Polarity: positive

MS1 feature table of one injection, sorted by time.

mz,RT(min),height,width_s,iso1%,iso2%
115.042,1.43,1.9e1,11,-,-
128.951,1.43,1.1e1,8,-,-
287.979,1.47,2.7e1,4,-,-
487.039,1.47,1.1e1,3,-,-
277.038,1.48,4.5e1,4,-,-
141.023,1.48,3.8e1,3,-,-
405.993,1.48,3.0e1,6,-,-
143.037,1.49,6.3e1,6,-,-
125.026,1.49,4.9e1,5,-,-
123.009,1.49,1.9e1,4,-,-
141.018,1.50,3.7e1,6,-,-
435.987,1.50,2.6e1,2,-,-
189.042,1.50,2.4e1,7,-,-
201.963,1.50,2.3e1,7,-,-
431.953,1.50,1.6e1,6,-,-
409.022,1.51,6.1e1,5,-,-
215.020,1.51,5.2e1,6,-,-
130.047,1.51,4.0e1,5,-,-
338.185,1.51,1.8e1,4,-,-
675.187,1.51,1.1e1,4,-,-
394.998,1.51,4.6e1,5,-,-
175.027,1.51,4.5e1,5,-,-
391.987,1.51,2.4e1,4,-,-
682.924,1.51,2.3e1,4,-,-
193.039,1.51,2.0e1,3,-,-
485.026,1.51,1.7e1,4,-,-
111.010,1.52,6.0e1,4,12,-
147.031,1.52,5.2e1,5,-,-
673.194,1.53,4.4e1,4,-,-
406.150,1.53,4.1e1,3,-,-
544.127,1.53,3.4e1,3,-,-
102.092,1.53,1.8e1,14,-,-
568.141,1.53,1.7e1,5,-,-
337.603,1.54,6.3e1,4,-,-
229.161,1.54,5.7e1,6,-,-
175.119,1.56,1.5e1,4,-,-
130.970,1.56,1.3e1,3,-,-
130.053,1.56,3.8e1,13,-,-
188.097,1.56,1.8e1,4,-,-
348.075,1.58,4.2e1,4,-,-
